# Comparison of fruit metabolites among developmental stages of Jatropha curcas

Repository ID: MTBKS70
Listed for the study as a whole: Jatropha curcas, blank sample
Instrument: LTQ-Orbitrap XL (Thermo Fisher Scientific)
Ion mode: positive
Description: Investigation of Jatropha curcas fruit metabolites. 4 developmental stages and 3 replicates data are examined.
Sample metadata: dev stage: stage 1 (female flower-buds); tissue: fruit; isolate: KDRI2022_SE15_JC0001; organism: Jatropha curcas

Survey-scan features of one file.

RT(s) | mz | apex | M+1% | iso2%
1159 | 330.239 | 1.1e5 | - | -
1159 | 287.149 | 1.1e5 | - | -
1159 | 659.085 | 1.0e5 | - | -
1161 | 467.154 | 4.8e5 | 23 | -
1162 | 364.655 | 4.8e5 | 46 | -
1162 | 1419.164 | 2.3e5 | 56 | 31
1162 | 360.071 | 1.1e5 | 28 | -
1162 | 840.696 | 9.6e4 | 102 | -
1164 | 163.075 | 2.1e5 | - | -
1164 | 153.127 | 1.7e5 | 8 | -
1164 | 229.143 | 1.1e5 | - | -
1166 | 783.089 | 1.5e5 | - | -
1166 | 765.182 | 1.4e5 | 78 | -
1166 | 783.040 | 1.3e5 | 34 | -
1168 | 309.097 | 1.3e5 | - | -
1169 | 975.071 | 1.8e5 | 43 | 16
1169 | 445.758 | 1.5e5 | 35 | -
1169 | 524.521 | 1.2e5 | 21 | -
1169 | 973.124 | 1.1e5 | - | -
1169 | 783.100 | 1.0e5 | 38 | -
1169 | 991.045 | 9.4e4 | 46 | -
1171 | 203.128 | 1.5e5 | - | -
1171 | 537.048 | 1.1e5 | 68 | -
1173 | 343.102 | 2.2e5 | 18 | -
1175 | 245.186 | 5.3e5 | 10 | -
1175 | 361.113 | 1.3e5 | - | -
1176 | 227.164 | 3.9e5 | 12 | -
1176 | 639.082 | 2.4e5 | 30 | -
1176 | 209.153 | 1.8e5 | - | -
1178 | 1171.168 | 7.9e5 | 56 | 21
1178 | 1111.110 | 5.5e5 | 47 | 22
1178 | 986.110 | 3.9e5 | 48 | 17
1180 | 1013.271 | 2.0e5 | 52 | 18
1180 | 307.092 | 8.4e4 | - | -
1182 | 619.092 | 5.9e5 | 26 | 6
1182 | 453.269 | 1.1e5 | - | -
1183 | 560.159 | 1.2e5 | - | -
1183 | 432.280 | 1.1e5 | - | -
1185 | 1129.120 | 5.1e5 | 54 | 20
1185 | 325.139 | 4.5e5 | 16 | -
1185 | 977.110 | 3.1e5 | 44 | 15
1185 | 225.075 | 2.0e5 | - | -
1185 | 153.127 | 2.0e5 | - | -
1185 | 281.138 | 1.6e5 | 43 | -
1185 | 545.199 | 8.3e4 | - | -
1187 | 867.213 | 2.2e5 | 53 | -
1187 | 1189.179 | 9.9e4 | 64 | -
1189 | 559.155 | 4.0e5 | - | -
1189 | 306.134 | 3.4e5 | 36 | -
1189 | 654.129 | 1.2e5 | 27 | -
1189 | 1155.099 | 9.8e4 | 57 | -
1189 | 541.281 | 8.8e4 | - | -
1191 | 437.144 | 5.7e5 | 21 | -
1191 | 301.091 | 3.2e5 | 12 | -
1191 | 495.113 | 2.8e5 | 19 | -
1191 | 507.113 | 1.3e5 | - | -
1192 | 452.197 | 3.1e5 | 47 | -
1192 | 380.166 | 8.5e4 | 38 | -
1194 | 1221.315 | 2.5e5 | 59 | 20
1196 | 587.138 | 1.6e5 | 33 | -
1196 | 374.228 | 1.2e5 | - | -
1196 | 566.172 | 1.1e5 | - | -
1196 | 584.128 | 9.8e4 | 58 | -
1196 | 322.568 | 9.7e4 | 31 | -
1197 | 565.175 | 3.4e5 | 27 | -
1197 | 536.227 | 2.5e5 | 25 | -
1197 | 193.143 | 1.4e5 | - | -
1197 | 424.069 | 1.0e5 | - | -
1197 | 565.106 | 9.6e4 | - | -
1197 | 565.121 | 8.4e4 | 58 | -
1199 | 359.229 | 5.3e5 | 20 | -
1199 | 1289.356 | 1.0e5 | - | -
1199 | 292.212 | 8.6e4 | - | -
1201 | 327.107 | 2.0e5 | - | -
1201 | 309.097 | 1.3e5 | - | -
1201 | 1138.122 | 8.6e4 | 54 | 21
1202 | 1152.137 | 5.9e5 | 54 | 18
1202 | 951.074 | 4.1e5 | 49 | 13
1202 | 332.218 | 1.2e5 | - | -
1204 | 299.076 | 8.4e5 | 15 | -
1204 | 437.108 | 5.0e5 | 21 | -
1204 | 622.176 | 2.7e5 | 30 | -
1204 | 274.201 | 1.1e5 | - | -
1206 | 867.213 | 3.7e5 | 47 | 19
1206 | 587.328 | 1.8e5 | 26 | -
1206 | 479.118 | 1.4e5 | 29 | -
1206 | 371.206 | 8.4e4 | - | -
1207 | 465.102 | 2.5e5 | 23 | -
1211 | 1155.276 | 2.1e5 | 62 | 28
1211 | 1123.110 | 1.6e5 | 36 | 15
1211 | 405.248 | 1.5e5 | 20 | -
1211 | 558.254 | 1.2e5 | 29 | -
1211 | 1293.132 | 1.0e5 | 54 | -
1211 | 1310.158 | 1.0e5 | 59 | 34
1214 | 633.072 | 1.2e5 | 29 | -
1216 | 969.084 | 1.8e5 | 40 | -
1216 | 316.223 | 1.2e5 | - | -
1218 | 476.306 | 1.2e5 | - | -
1218 | 453.269 | 1.1e5 | 22 | -
1219 | 671.181 | 8.5e5 | 33 | 7
